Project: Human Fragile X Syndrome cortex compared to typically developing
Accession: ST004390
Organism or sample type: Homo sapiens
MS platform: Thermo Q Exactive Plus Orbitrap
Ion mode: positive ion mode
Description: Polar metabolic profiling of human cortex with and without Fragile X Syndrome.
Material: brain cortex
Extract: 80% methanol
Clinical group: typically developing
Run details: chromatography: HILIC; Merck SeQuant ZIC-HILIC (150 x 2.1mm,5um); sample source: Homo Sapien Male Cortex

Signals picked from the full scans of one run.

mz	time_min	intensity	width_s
174.149	0.42	3.1e4	63
301.141	0.42	2.8e4	18
112.095	0.42	2.7e4	25
148.087	0.42	2.6e4	20
209.128	0.42	2.5e4	13
134.096	0.42	2.4e4	26
74.072	0.44	5.0e5	6
103.956	0.44	4.0e5	16
278.038	0.44	3.6e5	12
236.028	0.44	2.0e5	13
131.064	0.44	1.9e5	29
99.092	0.44	1.9e5	20
280.096	0.44	1.8e5	16
85.077	0.44	1.7e5	19
411.094	0.44	1.5e5	13
369.084	0.44	1.5e5	15
280.036	0.44	1.5e5	15
290.074	0.44	1.4e5	16
73.077	0.44	1.2e5	19
209.107	0.44	1.0e5	15
327.073	0.44	9.9e4	19
149.074	0.44	5.6e4	10
152.022	0.44	5.3e4	29
118.082	0.44	5.2e4	60
130.065	0.44	5.1e4	16
154.065	0.44	4.5e4	9
115.123	0.44	4.4e4	15
231.149	0.44	4.0e4	19
165.048	0.44	3.2e4	15
160.076	0.44	3.1e4	23
165.139	0.44	3.0e4	47
317.115	0.44	2.8e4	20
137.060	0.44	2.8e4	56
214.180	0.44	2.7e4	29
295.227	0.44	2.5e4	19
103.055	0.44	2.4e4	12
181.060	0.44	2.3e4	18
133.105	0.44	2.2e4	10
139.112	0.44	2.2e4	19
88.022	0.46	4.2e5	50
198.055	0.46	8.1e4	19
232.040	0.46	4.7e4	41
170.154	0.46	3.3e4	25
202.107	0.46	2.9e4	63
225.138	0.46	2.8e4	9
264.196	0.49	2.8e4	20
187.144	0.49	2.5e4	31
382.041	0.51	1.1e5	15
133.086	0.51	3.2e4	13
151.075	0.54	3.1e4	48
224.914	0.56	1.5e5	23
226.913	0.56	1.3e5	22
171.157	0.56	4.8e4	29
156.081	0.56	3.7e4	20
145.979	0.56	3.7e4	16
228.911	0.56	3.3e4	22
173.165	0.56	3.2e4	13
208.133	0.56	3.2e4	23
88.079	0.56	2.6e4	12
114.070	0.59	3.3e4	41
139.075	0.59	3.1e4	56
164.136	0.61	2.4e4	9
203.107	0.63	2.1e4	10
200.165	0.63	2.0e4	12
217.107	0.66	5.4e4	56
212.105	0.66	4.3e4	13
238.167	0.66	3.5e4	47
161.132	0.66	2.8e4	23
182.081	0.66	2.7e4	23
79.042	0.66	2.3e4	23
82.014	0.68	4.3e4	50
235.205	0.68	3.3e4	66
118.069	0.68	2.9e4	22
133.105	0.68	2.6e4	15
133.032	0.68	1.9e4	18
198.149	0.68	1.8e4	7
92.037	0.71	4.8e5	7
101.071	0.71	3.3e4	53
270.242	0.73	2.0e4	13
92.058	0.76	2.6e4	22
120.091	0.76	2.6e4	38
149.082	0.76	2.2e4	23
295.226	0.76	2.1e4	7
136.022	0.78	3.5e5	37
217.014	0.78	1.6e5	12
224.914	0.78	1.4e5	10
198.080	0.78	8.2e4	19
212.087	0.78	4.7e4	19
171.143	0.78	4.4e4	18
140.071	0.78	3.8e4	29
160.097	0.78	3.7e4	56
167.093	0.78	2.7e4	26
165.091	0.78	2.6e4	38
212.105	0.80	4.7e4	20
147.076	0.80	2.8e4	22
288.955	0.80	2.7e4	51
108.056	0.80	2.4e4	28
204.138	0.80	2.2e4	10
177.086	0.80	2.0e4	18
181.059	0.83	3.3e4	16
182.118	0.83	3.0e4	18
92.037	0.85	4.6e5	20
153.066	0.85	3.9e4	64
277.179	0.85	3.1e4	39
165.048	0.85	3.0e4	15
222.149	0.85	2.8e4	35
124.112	0.85	2.4e4	25
160.076	0.88	3.1e4	35
97.040	0.88	3.0e4	25
198.149	0.88	2.2e4	22
223.169	0.90	2.2e4	16
214.180	0.90	2.1e4	13
74.072	0.93	3.0e5	12
290.269	0.93	4.2e4	53
177.127	0.93	2.8e4	48
332.185	0.93	2.7e4	38
155.081	0.93	2.7e4	32
142.159	0.93	2.6e4	23
172.076	0.93	2.6e4	9
128.046	0.93	2.5e4	16
103.087	0.93	2.4e4	10
103.956	0.95	6.3e5	6
278.038	0.95	3.3e5	6
105.954	0.95	3.3e5	6
423.130	0.95	2.3e5	6
226.912	0.95	2.1e5	9
224.914	0.95	1.9e5	7
411.094	0.95	1.6e5	7
369.083	0.95	1.3e5	7
236.027	0.95	1.3e5	7
290.074	0.95	1.3e5	10
381.120	0.95	1.1e5	7
413.092	0.95	1.0e5	10
149.074	0.95	8.7e4	20
174.091	0.95	8.6e4	10
144.102	0.95	3.2e4	45
399.250	0.95	3.0e4	67
214.216	0.95	2.7e4	25
258.242	0.95	2.4e4	7
291.253	0.98	2.7e4	29
213.123	1.00	2.9e4	38
134.118	1.00	2.1e4	12
235.080	1.02	3.2e4	48
327.252	1.02	2.8e4	16
283.263	1.02	2.1e4	19
212.033	1.05	3.5e4	26
163.087	1.05	3.3e4	20
121.101	1.05	3.1e4	22
133.105	1.05	2.8e4	9
242.158	1.05	2.3e4	16
82.066	1.07	3.0e4	26
173.081	1.07	2.5e4	9
192.159	1.10	3.0e4	66
536.165	1.10	2.6e4	20
79.042	1.10	2.4e4	10
339.264	1.10	2.3e4	10
161.132	1.10	2.1e4	20
168.069	1.12	3.0e5	6
410.274	1.12	4.4e4	15
214.159	1.12	4.2e4	29
222.112	1.12	4.2e4	50
75.056	1.12	3.5e4	19
408.244	1.12	3.5e4	18
239.248	1.12	3.2e4	12
167.118	1.12	3.0e4	29
134.096	1.12	2.8e4	10
201.204	1.12	2.7e4	12
284.331	1.12	2.1e4	15
274.097	1.15	6.1e4	19
212.106	1.15	4.6e4	12
164.115	1.15	2.6e4	19
182.081	1.15	2.6e4	15
264.195	1.15	2.5e4	13
167.107	1.15	2.2e4	37
88.078	1.17	5.9e4	20
274.274	1.17	3.4e4	66
92.037	1.19	4.7e5	15
118.069	1.19	3.3e4	29
86.097	1.22	6.2e5	15
136.022	1.22	3.6e5	6
411.094	1.22	1.0e5	23
73.077	1.22	7.6e4	34
371.081	1.22	5.5e4	16
160.116	1.22	4.6e4	28
184.133	1.22	2.9e4	48
138.066	1.22	2.5e4	19
184.169	1.22	2.2e4	10
158.083	1.24	1.1e5	16
130.164	1.24	5.9e4	28
266.284	1.24	4.3e4	32
95.050	1.24	3.3e4	10
106.087	1.24	3.0e4	42
148.112	1.24	3.0e4	12
138.103	1.24	2.6e4	20
147.092	1.27	3.8e4	13
131.165	1.27	3.4e4	34
186.124	1.27	3.3e4	51
237.196	1.27	3.1e4	60
128.046	1.27	2.6e4	10
176.143	1.27	2.4e4	18
214.180	1.27	2.2e4	9
203.223	1.29	3.9e4	53
261.131	1.29	3.4e4	13
119.049	1.29	2.4e4	12
226.216	1.29	1.9e4	22
212.084	1.32	5.3e4	44
117.066	1.32	2.6e4	10
196.133	1.32	2.4e4	18
118.083	1.36	4.4e4	37
131.156	1.36	3.2e4	26
263.081	1.36	3.0e4	66
225.123	1.36	2.6e4	9
212.085	1.39	7.9e4	16
909.546	1.39	6.0e4	6
577.519	1.41	5.2e5	10
788.543	1.41	5.1e5	10
599.503	1.41	4.9e5	9
475.297	1.41	4.4e5	9
492.323	1.41	3.2e5	7
762.527	1.41	3.1e5	10
435.167	1.41	2.9e5	6
625.519	1.41	2.4e5	9
812.542	1.41	2.2e5	9
810.681	1.41	2.1e5	9
876.559	1.41	1.5e5	9
551.503	1.41	1.5e5	9
437.165	1.41	1.4e5	19
603.534	1.41	1.3e5	9
583.385	1.41	1.2e5	9
826.675	1.41	1.2e5	10
859.531	1.41	1.1e5	9
554.175	1.41	1.0e5	10
92.949	1.41	9.2e4	9
549.488	1.41	8.7e4	9
792.670	1.41	8.6e4	9
575.503	1.41	8.6e4	7
902.575	1.41	7.8e4	9
854.575	1.41	7.7e4	7
885.546	1.41	6.7e4	9
555.176	1.41	6.0e4	6
810.525	1.41	5.9e4	9
623.503	1.41	5.2e4	6
800.660	1.41	5.0e4	7
93.060	1.41	4.7e4	6
892.653	1.41	3.4e4	10
786.526	1.41	3.1e4	6
887.563	1.44	3.8e5	9
663.453	1.44	3.4e5	10
371.101	1.44	2.7e5	10
840.574	1.44	2.4e5	12
605.550	1.44	2.3e5	10
223.063	1.44	1.9e5	13
219.174	1.44	1.7e5	12
530.347	1.44	1.7e5	7
628.194	1.44	1.4e5	10
651.534	1.44	1.4e5	9
808.665	1.44	1.2e5	9
702.212	1.44	1.2e5	10
890.638	1.44	1.2e5	6
297.082	1.44	1.2e5	10
814.557	1.44	1.1e5	10
355.069	1.44	9.8e4	12
579.534	1.44	9.3e4	9
614.441	1.44	9.1e4	6
816.573	1.44	8.7e4	10
828.690	1.44	8.7e4	10
801.551	1.44	7.8e4	7
445.119	1.44	7.0e4	9
558.379	1.44	6.6e4	6
834.526	1.44	5.6e4	9
281.051	1.44	5.6e4	10
818.588	1.44	5.5e4	6
814.676	1.44	5.5e4	10
463.130	1.44	4.6e4	6
868.532	1.44	4.4e4	7
852.249	1.44	4.3e4	10
502.316	1.46	4.4e5	10
353.196	1.46	3.6e5	16
499.269	1.46	1.4e5	15
518.311	1.46	1.2e5	12
337.201	1.46	8.2e4	22
776.231	1.46	7.4e4	10
87.839	1.46	7.0e4	10
850.250	1.46	6.8e4	10
149.045	1.46	6.7e4	9
548.333	1.46	6.3e4	9
796.665	1.46	5.6e4	9
680.479	1.46	5.2e4	15
483.274	1.46	4.0e4	6
429.314	1.46	3.6e4	9
338.341	1.49	1.7e5	22
710.592	1.49	1.6e5	23
729.587	1.49	1.4e5	16
501.285	1.49	1.3e5	13
732.556	1.49	1.0e5	16
675.543	1.49	8.3e4	13
782.569	1.49	7.7e4	12
706.538	1.49	7.3e4	10
758.569	1.49	7.1e4	9
680.414	1.49	4.4e4	12
703.574	1.51	6.3e5	16
760.584	1.51	5.2e5	19
787.960	1.51	3.9e5	10
773.945	1.51	3.4e5	10
728.603	1.51	2.3e5	20
372.293	1.51	2.1e5	17
736.926	1.51	2.1e5	9
592.324	1.51	1.9e5	20
890.656	1.51	1.5e5	12
368.144	1.51	1.5e5	22
692.918	1.51	9.8e4	13
699.245	1.51	9.7e4	9
706.934	1.51	9.3e4	10
764.938	1.51	6.3e4	10
336.326	1.51	5.9e4	12
872.645	1.51	5.2e4	16
810.599	1.51	4.4e4	9
701.557	1.51	4.2e4	7
734.569	1.54	3.4e5	20
186.076	1.54	2.7e5	23
632.401	1.54	1.0e5	20
610.335	1.54	9.4e4	20
745.250	1.54	7.0e4	13
981.339	1.54	6.7e4	9
750.942	1.54	5.7e4	6
81.289	1.54	5.5e4	15
900.675	1.54	4.1e4	7
759.636	1.56	1.4e5	33
838.467	1.56	7.0e4	16
788.615	1.56	6.5e4	10
316.102	1.56	5.8e4	13
819.286	1.56	5.4e4	15
511.303	1.56	5.2e4	16
638.402	1.56	3.8e4	7
191.085	1.58	3.3e5	7
955.014	1.58	7.3e4	7
512.197	1.58	5.5e4	9
593.327	1.58	5.4e4	15
467.277	1.58	4.2e4	12
339.289	1.61	2.4e5	26
756.634	1.61	1.9e5	25
852.482	1.61	8.5e4	14
582.340	1.61	8.2e4	15
638.366	1.61	6.4e4	16
385.273	1.61	6.4e4	17
73.026	1.63	3.3e5	9
454.155	1.63	2.4e5	10
566.550	1.63	1.9e5	20
483.328	1.63	1.8e5	25
344.279	1.63	1.1e5	14
918.687	1.63	8.8e4	19
151.039	1.63	8.6e4	13
73.137	1.63	7.9e4	6
344.262	1.63	6.4e4	17
578.578	1.63	3.5e4	10
204.087	1.66	3.9e5	23
275.095	1.66	3.3e5	20
144.066	1.66	2.1e5	25
197.044	1.66	1.0e5	16
281.247	1.66	8.0e4	16
949.497	1.66	7.7e4	19
860.313	1.66	5.9e4	6
802.379	1.66	5.2e4	9
565.313	1.66	5.2e4	12
570.282	1.68	3.5e5	22
138.055	1.68	3.4e5	26
920.998	1.68	3.4e5	13
341.305	1.68	3.1e5	29
480.308	1.68	2.6e5	23
594.582	1.68	2.5e5	19
313.273	1.68	2.1e5	25
361.273	1.68	1.7e5	22
286.237	1.68	1.5e5	19
713.343	1.68	1.5e5	29
126.055	1.68	1.3e5	26
738.623	1.68	1.3e5	25
526.293	1.68	1.1e5	20
924.503	1.68	1.1e5	10
256.081	1.68	1.1e5	17
464.313	1.68	9.8e4	16
271.227	1.68	8.7e4	14
910.487	1.68	8.6e4	9
167.034	1.68	6.9e4	15
603.293	1.68	5.9e4	9
179.034	1.68	5.8e4	12
98.060	1.68	5.7e4	16
301.216	1.70	1.9e5	20
297.242	1.70	1.7e5	19
253.216	1.70	1.4e5	16
525.302	1.70	1.0e5	22
502.291	1.70	6.8e4	20
263.200	1.70	6.7e4	10
168.065	1.70	6.2e4	15
103.723	1.70	6.0e4	9
601.334	1.73	4.4e5	29
295.226	1.73	2.2e5	23
438.297	1.73	1.2e5	22
370.258	1.73	9.8e4	7
260.168	1.73	7.9e4	7
358.368	1.73	6.8e4	19
